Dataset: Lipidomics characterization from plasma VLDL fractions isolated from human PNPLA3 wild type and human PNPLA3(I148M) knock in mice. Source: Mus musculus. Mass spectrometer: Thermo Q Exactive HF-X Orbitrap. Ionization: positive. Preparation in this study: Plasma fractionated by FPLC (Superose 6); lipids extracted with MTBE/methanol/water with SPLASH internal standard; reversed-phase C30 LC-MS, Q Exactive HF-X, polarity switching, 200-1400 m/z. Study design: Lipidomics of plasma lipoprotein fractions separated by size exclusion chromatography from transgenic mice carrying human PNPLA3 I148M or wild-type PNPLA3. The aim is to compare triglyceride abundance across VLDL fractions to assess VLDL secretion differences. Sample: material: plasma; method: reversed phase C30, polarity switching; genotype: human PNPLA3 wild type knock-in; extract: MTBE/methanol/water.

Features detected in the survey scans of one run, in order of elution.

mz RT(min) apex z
239.080 15.85 2.4e5 -
534.468 15.85 2.2e5 -
313.198 15.87 2.3e5 -
754.575 15.88 2.5e5 -
652.588 15.89 2.7e5 -
255.085 15.89 2.6e5 -
762.599 15.92 7.9e5 1
575.551 15.92 2.3e5 -
338.108 15.94 2.9e5 -
759.637 15.96 4.1e5 1
563.507 15.96 2.2e5 -
706.594 15.97 2.5e5 -
785.689 15.97 2.2e5 -
506.513 15.98 1.1e6 -
413.266 16.00 9.6e5 -
350.266 16.00 4.8e5 -
638.627 16.00 2.3e5 -
570.547 16.01 9.2e5 1
299.258 16.01 6.7e5 -
746.662 16.01 3.3e5 -
667.663 16.01 2.6e5 -
833.655 16.01 2.4e5 -
406.293 16.01 2.3e5 -
1040.746 16.01 2.3e5 -
346.333 16.03 7.0e5 -
626.514 16.03 3.0e5 -
329.193 16.03 2.2e5 -
755.677 16.04 4.0e5 -
213.087 16.04 3.1e5 -
813.676 16.04 2.8e5 -
875.757 16.04 2.7e5 -
675.659 16.04 2.7e5 -
1021.832 16.04 2.6e5 -
288.922 16.04 2.6e5 -
257.161 16.04 2.3e5 -
211.180 16.04 2.3e5 -
268.176 16.04 2.3e5 -
390.298 16.04 2.2e5 -
751.633 16.06 3.2e5 -
674.570 16.06 2.6e5 -
270.243 16.06 2.3e5 -
566.570 16.07 7.2e5 -
669.622 16.07 3.4e5 -
689.596 16.10 5.5e5 -
221.176 16.10 2.6e5 -
684.641 16.12 2.9e5 -
660.611 16.13 3.3e5 -
255.075 16.13 2.5e5 -
240.145 16.13 2.2e5 -
578.660 16.15 4.2e5 -
457.277 16.15 2.4e5 -
740.702 16.15 2.3e5 -
507.516 16.17 2.5e5 -
746.676 16.17 2.5e5 -
589.559 16.19 3.8e5 -
838.634 16.19 2.8e5 -
260.135 16.19 2.6e5 -
766.717 16.19 2.3e5 -
289.162 16.19 2.2e5 -
690.599 16.20 2.8e5 -
255.218 16.20 2.2e5 -
726.463 16.22 3.4e5 -
1294.364 16.22 2.9e5 1
550.629 16.22 2.3e5 -
859.252 16.23 3.4e5 1
369.298 16.23 2.7e5 -
785.652 16.25 4.9e5 -
542.427 16.25 2.4e5 -
588.555 16.26 1.2e6 -
407.335 16.26 2.5e5 -
319.173 16.32 2.2e5 -
354.337 16.33 3.1e5 -
311.294 16.35 2.4e5 -
606.547 16.35 2.4e5 -
297.167 16.35 2.4e5 -
276.107 16.36 2.9e5 -
469.393 16.36 2.4e5 -
623.555 16.39 3.8e5 -
235.155 16.39 2.6e5 -
325.198 16.39 2.3e5 -
489.478 16.41 5.9e5 -
814.632 16.41 3.9e5 1
607.605 16.41 2.5e5 -
281.172 16.41 2.2e5 -
506.473 16.42 8.2e5 1
605.543 16.42 4.8e5 -
593.512 16.42 3.7e5 -
309.130 16.42 2.3e5 -
717.564 16.45 8.6e5 1
712.609 16.45 6.6e5 -
744.672 16.45 3.8e5 -
243.156 16.45 2.5e5 -
575.552 16.45 2.2e5 -
670.554 16.47 4.1e5 -
907.725 16.47 2.2e5 -
799.669 16.48 4.5e5 -
317.157 16.48 2.8e5 -
229.166 16.48 2.3e5 -
713.614 16.50 2.8e5 -
1082.353 16.51 2.7e5 -
425.287 16.51 2.4e5 -
210.160 16.51 2.3e5 -
341.266 16.52 4.4e5 -
610.519 16.52 3.9e5 1
202.138 16.52 2.4e5 -
1021.832 16.52 2.3e5 -
211.117 16.54 8.6e5 -
548.484 16.54 4.3e5 -
773.275 16.54 2.6e5 1
1008.867 16.54 2.5e5 -
761.672 16.55 3.4e5 -
772.274 16.55 3.0e5 -
560.560 16.55 2.8e5 -
837.591 16.55 2.3e5 -
606.510 16.58 2.2e5 -
736.639 16.60 3.3e5 -
369.351 16.60 3.0e5 -
611.465 16.60 2.9e5 -
575.551 16.60 2.7e5 -
671.557 16.60 2.4e5 -
339.345 16.61 2.3e5 -
632.579 16.61 2.2e5 -
540.517 16.63 2.4e5 -
351.330 16.63 2.2e5 -
502.520 16.66 2.8e5 -
768.614 16.66 2.7e5 -
559.503 16.66 2.3e5 -
279.106 16.67 2.7e5 -
592.588 16.68 2.8e5 -
1000.703 16.68 2.6e5 -
207.085 16.68 2.2e5 -
705.591 16.70 4.1e5 -
562.500 16.70 2.6e5 -
333.188 16.70 2.6e5 -
265.166 16.70 2.4e5 -
1071.330 16.71 2.5e5 1
279.181 16.71 2.2e5 -
550.520 16.71 2.2e5 -
490.481 16.73 2.6e5 -
1028.922 16.73 2.5e5 -
801.495 16.73 2.4e5 -
295.188 16.73 2.4e5 -
1003.842 16.73 2.3e5 -
714.659 16.73 2.3e5 -
593.566 16.74 3.5e5 -
269.065 16.74 3.2e5 -
547.520 16.74 3.1e5 -
437.193 16.74 2.6e5 -
546.545 16.74 2.2e5 -
549.515 16.76 5.8e5 -
617.512 16.76 2.8e5 -
265.091 16.76 2.5e5 -
638.573 16.77 5.9e5 -
795.611 16.77 4.3e5 1
643.528 16.77 3.3e5 -
414.270 16.77 3.3e5 -
339.289 16.77 3.2e5 -
644.530 16.77 2.3e5 -
409.198 16.77 2.2e5 -
790.651 16.79 3.5e5 1
325.198 16.79 2.4e5 -
759.673 16.80 3.8e5 -
764.640 16.82 7.2e5 1
221.176 16.82 2.2e5 -
327.178 16.82 2.2e5 -
769.594 16.83 7.1e5 1
766.717 16.83 2.3e5 -
469.393 16.83 2.3e5 -
526.502 16.84 2.2e5 -
232.154 16.84 2.2e5 -
301.162 16.86 2.2e5 -
246.101 16.87 8.4e5 -
740.578 16.87 3.0e5 -
280.097 16.87 2.7e5 -
681.594 16.87 2.7e5 -
814.715 16.87 2.4e5 -
259.140 16.89 2.6e5 -
679.576 16.90 1.2e6 -
709.613 16.90 9.5e5 -
769.721 16.90 4.9e5 -
523.510 16.90 3.5e5 -
676.662 16.90 2.8e5 -
425.366 16.90 2.6e5 -
432.280 16.90 2.3e5 -
237.134 16.90 2.2e5 -
791.699 16.92 5.3e5 1
339.139 16.92 3.0e5 -
679.637 16.92 3.0e5 -
227.187 16.92 2.5e5 -
959.286 16.95 3.9e5 -
453.325 16.96 2.7e5 -
934.272 16.98 4.7e5 -
210.179 16.98 2.5e5 -
977.297 16.99 2.2e5 -
935.270 17.01 4.9e5 -
960.287 17.01 3.3e5 1
933.271 17.02 4.5e5 -
212.159 17.02 2.9e5 -
649.630 17.03 2.9e5 -
647.459 17.03 2.5e5 -
